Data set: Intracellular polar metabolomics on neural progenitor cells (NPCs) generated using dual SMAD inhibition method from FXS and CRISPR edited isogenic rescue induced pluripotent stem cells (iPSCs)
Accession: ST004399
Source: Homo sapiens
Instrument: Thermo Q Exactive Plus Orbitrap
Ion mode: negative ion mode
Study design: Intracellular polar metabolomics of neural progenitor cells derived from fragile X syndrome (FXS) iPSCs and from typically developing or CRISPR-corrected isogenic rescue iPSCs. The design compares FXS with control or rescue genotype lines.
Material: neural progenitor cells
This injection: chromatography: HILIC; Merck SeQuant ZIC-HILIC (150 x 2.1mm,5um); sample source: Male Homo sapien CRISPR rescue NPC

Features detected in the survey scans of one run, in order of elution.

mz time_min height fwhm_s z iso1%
80.962 9.57 5.4e5 23 - -
196.950 9.57 5.1e5 21 - -
108.019 9.57 3.7e5 7 - -
357.000 9.57 2.9e5 13 - -
198.917 9.57 2.3e5 23 - -
132.997 9.57 2.1e5 17 - -
196.975 9.57 1.6e5 10 - -
308.058 9.57 1.4e5 20 1 7
364.066 9.57 1.3e5 11 - -
96.044 9.57 1.2e5 4 - -
390.901 9.57 1.8e5 20 - -
91.029 9.59 8.6e5 7 - -
87.007 9.59 8.2e5 11 - -
148.051 9.59 6.5e5 7 - -
210.007 9.59 6.5e5 14 - -
150.066 9.59 4.8e5 7 - -
216.928 9.59 4.5e5 24 - -
314.906 9.59 3.7e5 14 - -
124.050 9.59 3.3e5 7 - -
118.950 9.59 2.4e5 27 - -
323.029 9.59 2.1e5 7 1 5
151.050 9.59 1.9e5 7 - -
190.073 9.59 1.7e5 7 - -
95.012 9.59 1.7e5 14 - -
316.869 9.59 1.5e5 13 - -
182.996 9.59 1.2e5 34 - -
232.902 9.59 1.0e5 4 - -
238.084 9.59 8.2e4 6 - -
157.030 9.59 8.1e4 13 - -
252.973 9.59 7.4e4 7 - -
274.025 9.62 3.0e5 8 1 27
610.800 9.62 1.2e5 19 - -
97.181 9.62 1.1e5 13 - -
412.870 9.62 9.3e4 21 - -
157.086 9.62 8.3e4 7 - -
357.948 9.62 8.0e4 16 - -
72.992 9.64 7.4e5 7 - -
178.939 9.64 3.2e5 16 - -
91.029 9.64 2.9e5 4 - -
230.991 9.64 2.6e5 11 - -
319.037 9.64 1.8e5 7 - -
415.846 9.64 1.6e5 10 1 42
216.915 9.64 1.2e5 11 - -
237.980 9.64 1.2e5 11 - -
136.961 9.64 1.1e5 17 - -
652.757 9.65 7.7e4 20 1 12
93.033 9.66 5.6e5 40 - -
238.977 9.66 3.8e5 15 1 3
290.982 9.66 2.9e5 9 1 6
308.992 9.66 2.7e5 7 1 16
152.995 9.66 2.3e5 10 - -
222.063 9.66 1.5e5 10 - -
386.970 9.66 1.3e5 10 1 11
169.097 9.66 1.2e5 6 - -
109.028 9.66 9.5e4 11 - -
223.056 9.67 1.3e5 7 - -
96.965 9.69 8.0e5 11 - -
317.058 9.69 3.5e5 10 1 16
96.976 9.69 3.2e5 6 - -
103.002 9.69 3.2e5 4 - -
133.063 9.69 3.1e5 6 - -
114.018 9.69 1.7e5 6 - -
140.034 9.69 1.4e5 20 - -
412.882 9.69 8.8e4 21 - -
225.984 9.69 7.5e4 13 - -
148.051 9.71 8.5e5 4 - -
92.024 9.71 8.2e5 4 - -
118.040 9.71 8.0e5 6 - -
87.007 9.71 7.9e5 17 - -
122.035 9.71 7.8e5 4 - -
134.035 9.71 7.8e5 4 - -
81.044 9.71 7.0e5 7 - -
85.028 9.71 6.8e5 31 - -
136.050 9.71 6.7e5 4 - -
171.067 9.71 6.7e5 6 - -
120.056 9.71 6.7e5 6 - -
130.040 9.71 6.2e5 6 - -
150.066 9.71 6.1e5 4 - -
159.067 9.71 6.0e5 4 - -
90.008 9.71 5.9e5 6 - -
82.040 9.71 5.0e5 4 - -
186.078 9.71 4.9e5 6 - -
162.066 9.71 4.4e5 4 - -
189.077 9.71 3.8e5 4 - -
172.062 9.71 3.4e5 3 - -
125.034 9.71 3.2e5 7 - -
187.062 9.71 2.8e5 4 - -
158.046 9.71 2.6e5 6 - -
99.019 9.71 2.5e5 7 - -
96.938 9.71 2.3e5 16 - -
90.026 9.71 2.2e5 53 - -
135.055 9.71 2.1e5 4 - -
173.046 9.71 2.0e5 6 - -
462.048 9.71 1.6e5 15 1 17
111.055 9.71 1.6e5 4 - -
78.935 9.71 1.5e5 17 - -
146.024 9.71 1.0e5 39 - -
113.034 9.71 1.0e5 10 - -
121.032 9.71 9.6e4 24 - -
132.945 9.71 9.6e4 11 - -
232.084 9.71 9.4e4 4 - -
150.979 9.74 1.6e5 11 - -
132.037 9.74 1.4e5 10 - -
102.026 9.74 8.8e4 10 - -
229.522 9.74 8.4e4 14 - -
387.118 9.74 3.5e5 12 1 15
436.103 9.74 1.8e5 10 1 19
325.184 9.76 3.9e5 37 - -
266.968 9.76 2.7e5 12 - -
196.894 9.76 2.5e5 19 - -
461.056 9.76 2.1e5 15 - -
272.948 9.76 1.6e5 14 - -
175.024 9.76 1.0e5 17 - -
176.927 9.76 9.4e4 6 - -
194.937 9.78 1.1e5 9 - -
80.964 9.81 7.5e5 90 - -
289.033 9.81 5.2e5 11 1 6
122.975 9.81 2.1e5 11 - -
254.937 9.81 1.5e5 27 - -
157.086 9.81 9.2e4 31 - -
92.974 9.81 8.5e4 7 - -
348.087 9.81 8.4e4 11 - -
459.174 9.81 1.5e5 14 - -
311.169 9.83 4.2e5 37 1 22
96.976 9.83 4.0e5 11 - -
190.073 9.83 2.2e5 10 - -
150.030 9.83 2.0e5 9 - -
166.061 9.83 1.8e5 7 - -
201.078 9.83 1.7e5 10 - -
409.146 9.83 1.6e5 17 - -
265.148 9.83 1.6e5 21 - -
200.057 9.83 1.5e5 6 - -
139.006 9.83 1.4e5 66 - -
423.162 9.83 1.4e5 17 - -
178.061 9.83 1.4e5 9 - -
474.813 9.83 1.3e5 24 1 12
203.067 9.83 1.2e5 10 - -
274.141 9.83 1.2e5 13 - -
165.018 9.83 8.4e4 11 - -
117.054 9.83 8.2e4 20 - -
171.067 9.86 8.3e5 6 - -
134.035 9.86 7.9e5 6 - -
136.050 9.86 7.9e5 6 - -
163.061 9.86 7.7e5 6 - -
108.019 9.86 7.2e5 6 - -
81.044 9.86 6.5e5 7 - -
133.051 9.86 6.4e5 6 - -
159.067 9.86 6.3e5 6 - -
105.045 9.86 6.3e5 9 - -
123.055 9.86 5.9e5 10 - -
124.050 9.86 5.7e5 6 - -
90.008 9.86 5.6e5 7 - -
186.078 9.86 5.5e5 7 - -
147.067 9.86 5.5e5 6 - -
111.019 9.86 5.4e5 39 - -
82.040 9.86 5.1e5 7 - -
175.062 9.86 5.0e5 6 - -
150.066 9.86 4.9e5 7 - -
162.066 9.86 4.7e5 7 - -
95.024 9.86 4.6e5 6 - -
110.035 9.86 4.3e5 7 - -
137.035 9.86 4.3e5 6 - -
93.008 9.86 4.2e5 9 - -
149.046 9.86 3.6e5 7 - -
149.008 9.86 3.5e5 13 - -
173.046 9.86 3.3e5 6 - -
187.062 9.86 3.2e5 7 - -
189.077 9.86 3.2e5 9 - -
138.066 9.86 3.1e5 6 - -
144.056 9.86 3.0e5 7 - -
146.071 9.86 2.9e5 7 - -
173.082 9.86 2.8e5 7 - -
146.035 9.86 2.7e5 7 - -
198.078 9.86 2.7e5 6 - -
158.046 9.86 2.6e5 6 - -
99.019 9.86 2.6e5 7 - -
116.024 9.86 2.4e5 7 - -
133.040 9.86 2.4e5 6 - -
394.846 9.86 2.3e5 12 - -
114.018 9.86 2.3e5 6 - -
76.003 9.86 2.3e5 6 - -
119.024 9.86 2.3e5 9 - -
164.046 9.86 2.2e5 6 - -
96.055 9.86 2.2e5 4 - -
108.055 9.86 2.0e5 7 - -
210.078 9.86 1.8e5 9 - -
188.057 9.86 1.8e5 6 - -
213.089 9.86 1.8e5 9 - -
120.019 9.86 1.7e5 6 - -
139.050 9.86 1.7e5 11 - -
123.019 9.86 1.7e5 10 - -
138.030 9.86 1.7e5 6 - -
111.055 9.86 1.5e5 10 - -
200.094 9.86 1.5e5 7 - -
140.045 9.86 1.5e5 4 - -
174.066 9.86 1.4e5 6 - -
185.082 9.86 1.4e5 9 - -
196.062 9.86 1.3e5 14 - -
183.067 9.86 1.3e5 6 - -
164.082 9.86 1.3e5 6 - -
169.051 9.86 1.3e5 7 - -
119.060 9.86 1.2e5 6 - -
212.094 9.86 1.1e5 9 - -
255.100 9.86 1.1e5 5 - -
199.062 9.86 9.8e4 6 - -
256.910 9.86 9.6e4 8 - -
170.046 9.86 9.6e4 9 - -
224.094 9.86 9.3e4 9 - -
227.104 9.86 8.6e4 9 - -
560.141 9.86 1.2e5 7 1 22
96.959 9.88 3.5e5 11 - -
152.985 9.88 2.7e5 27 - -
319.044 9.88 2.4e5 16 1 9
139.937 9.88 1.1e5 10 - -
535.038 9.88 7.3e5 10 1 15
421.066 9.88 2.9e5 10 1 19
138.055 9.90 1.1e5 40 - -
110.974 9.90 9.8e4 29 - -
603.966 9.91 1.1e5 11 1 19
196.975 9.93 2.4e5 4 - -
136.948 9.93 2.0e5 49 - -
94.992 9.93 1.4e5 16 - -
723.912 9.93 9.4e4 10 - -
139.039 9.93 9.0e4 29 - -
565.955 9.93 8.5e4 27 - -
91.039 9.93 8.0e4 6 - -
516.973 9.93 1.5e5 8 2 54
392.903 9.93 1.0e5 14 - -
543.935 9.93 8.7e4 13 - -
625.934 9.95 6.5e5 11 1 26
545.969 9.95 5.1e5 13 1 24
328.937 9.95 1.8e5 11 - -
312.464 9.95 1.1e5 13 - -
163.049 9.95 7.4e4 7 - -
643.026 9.95 9.1e4 11 - -
73.028 9.97 5.1e5 7 - -
90.984 9.97 3.3e5 6 - -
152.926 9.97 2.6e5 44 - -
264.474 9.97 1.7e5 13 - -
565.011 9.98 2.0e5 12 - -
282.522 9.98 1.6e5 7 - -
546.504 9.98 1.4e5 7 2 42
505.957 9.98 9.5e4 13 - -
453.021 9.98 9.0e4 11 - -
189.051 10.00 3.3e5 14 - -
214.035 10.00 2.1e5 10 - -
175.946 10.00 1.3e5 44 - -
402.028 10.00 1.0e5 14 - -
97.180 10.00 9.2e4 7 - -
124.006 10.00 8.0e4 9 - -
323.029 10.00 3.8e5 14 1 14
364.127 10.00 8.5e4 9 - -
74.023 10.02 4.7e5 6 - -
871.079 10.02 2.0e5 11 1 30
893.049 10.02 1.0e5 6 - -
232.046 10.02 9.0e4 6 - -
130.034 10.02 8.3e4 9 - -
418.093 10.03 3.4e5 7 1 17
446.020 10.03 1.6e5 8 2 40
364.153 10.03 1.2e5 6 - -
367.090 10.03 1.2e5 10 - -
505.018 10.03 1.1e5 11 - -
363.863 10.03 1.1e5 9 - -
364.120 10.03 9.3e4 9 - -
364.017 10.03 9.3e4 9 - -
406.038 10.03 8.7e4 10 - -
547.967 10.03 7.5e4 19 - -
386.064 10.05 4.3e5 10 - -
143.045 10.05 4.0e5 10 - -
179.045 10.05 1.5e5 14 - -
171.077 10.05 1.5e5 13 - -
210.088 10.05 1.5e5 11 - -
228.099 10.05 1.3e5 8 - -
135.540 10.05 1.2e5 11 - -
211.073 10.05 1.2e5 6 - -
484.042 10.05 1.0e5 11 - -
239.105 10.05 9.3e4 3 - -
153.066 10.05 8.6e4 13 - -
157.013 10.05 8.2e4 21 - -
396.054 10.05 8.1e4 9 - -
179.034 10.05 8.0e4 11 - -
534.080 10.05 7.9e4 7 - -
363.857 10.05 1.1e5 10 - -
308.978 10.05 8.3e4 17 - -
522.026 10.05 7.8e4 11 - -
504.016 10.07 5.4e5 10 - -
254.078 10.07 4.7e5 9 1 12
97.028 10.07 4.6e5 79 - -
289.115 10.07 4.1e5 9 1 10
729.173 10.07 3.8e5 9 1 28
320.092 10.07 2.1e5 10 1 20
317.099 10.07 1.9e5 9 - -
158.081 10.07 1.8e5 11 - -
96.044 10.07 1.7e5 29 - -
346.072 10.07 1.1e5 10 - -
103.002 10.07 1.0e5 10 - -
244.059 10.07 8.7e4 9 - -
187.097 10.07 8.5e4 9 - -
185.154 10.07 8.3e4 16 - -
246.062 10.07 3.7e5 10 - -
536.069 10.07 2.7e5 10 1 19
209.056 10.09 5.7e5 20 - -
129.031 10.09 4.2e5 66 - -
165.066 10.09 1.5e5 47 - -
550.075 10.10 1.5e5 9 1 21
228.051 10.10 1.0e5 10 - -
179.019 10.12 4.5e5 13 - -
161.008 10.14 1.3e5 10 - -
134.041 10.14 1.2e5 50 - -
342.929 10.14 8.9e4 9 - -
426.011 10.14 8.8e4 10 - -
134.053 10.14 8.7e4 10 - -
528.045 10.14 8.4e4 16 - -
241.012 10.16 2.3e5 10 - -
357.000 10.16 1.6e5 11 - -
137.023 10.16 1.1e5 39 - -
254.991 10.16 1.0e5 13 - -
176.926 10.16 8.9e4 9 - -
185.111 10.16 8.0e4 7 - -
301.050 10.17 2.9e5 14 - -
349.054 10.17 1.0e5 20 - -
346.056 10.17 7.6e4 10 - -
74.023 10.19 4.7e5 57 - -
71.012 10.19 3.6e5 60 - -
742.070 10.19 1.6e5 11 - -
212.075 10.19 1.4e5 40 - -
152.985 10.19 1.0e5 6 - -
217.028 10.19 1.0e5 19 - -
107.036 10.19 9.8e4 7 - -
563.114 10.19 3.9e5 10 1 20
96.008 10.21 5.3e5 9 - -
96.976 10.21 3.7e5 21 - -
170.996 10.21 3.7e5 69 - -
473.082 10.21 3.4e5 13 1 18
545.103 10.21 1.2e5 10 - -
102.026 10.21 7.5e4 7 - -
122.043 10.21 7.4e4 9 - -
151.037 10.24 2.9e5 10 - -
213.089 10.24 2.8e5 16 - -
130.032 10.24 2.6e5 10 - -
108.038 10.24 2.1e5 10 - -
89.013 10.24 1.8e5 16 - -
182.045 10.24 1.4e5 13 - -
142.040 10.24 1.4e5 13 - -
158.035 10.24 1.4e5 9 - -
75.771 10.24 8.3e4 9 - -
267.100 10.24 7.5e4 9 - -
643.291 10.24 1.8e5 15 - -
226.035 10.24 1.6e5 11 - -
345.040 10.24 1.5e5 16 - -
241.083 10.24 1.4e5 16 - -
381.061 10.24 9.3e4 13 - -
607.175 10.26 4.0e5 9 1 30
198.078 10.26 3.4e5 14 - -
425.006 10.26 2.7e5 10 - -
262.963 10.26 2.4e5 24 - -
459.066 10.26 2.3e5 9 - -
210.078 10.26 2.1e5 14 - -
154.974 10.26 1.9e5 13 - -
156.056 10.26 1.8e5 13 - -
569.239 10.26 1.0e5 16 - -
146.045 10.28 8.6e5 16 - -
601.244 10.28 1.9e5 16 - -
502.984 10.28 1.7e5 13 1 21
415.067 10.28 7.9e4 13 - -
479.038 10.28 7.6e4 13 - -
539.005 10.29 1.2e5 14 - -
513.022 10.29 9.0e4 10 - -
275.089 10.29 8.1e4 13 - -
467.047 10.29 7.5e4 16 - -
497.082 10.29 7.4e4 16 - -
82.028 10.31 8.2e5 10 - -
130.040 10.31 8.2e5 16 - -
120.056 10.31 7.9e5 17 - -
108.019 10.31 7.8e5 11 - -
90.008 10.31 7.7e5 16 - -
159.067 10.31 7.7e5 14 - -
133.051 10.31 7.7e5 14 - -
107.024 10.31 7.6e5 11 - -
175.062 10.31 7.5e5 13 - -
105.045 10.31 7.5e5 14 - -
82.040 10.31 6.9e5 11 - -
111.019 10.31 6.7e5 59 - -
150.066 10.31 6.5e5 16 - -
124.050 10.31 6.5e5 11 - -
81.044 10.31 6.4e5 20 - -
147.067 10.31 6.3e5 13 - -
149.046 10.31 6.0e5 10 - -
186.078 10.31 5.7e5 17 - -
93.008 10.31 5.7e5 14 - -
189.077 10.31 5.6e5 13 - -
95.024 10.31 5.4e5 11 - -
110.035 10.31 5.2e5 11 - -
162.066 10.31 4.9e5 14 - -
172.062 10.31 4.8e5 14 - -
137.035 10.31 4.7e5 11 - -
146.035 10.31 4.7e5 14 - -
125.034 10.31 4.6e5 11 - -
187.062 10.31 4.3e5 14 - -
99.019 10.31 4.1e5 7 - -
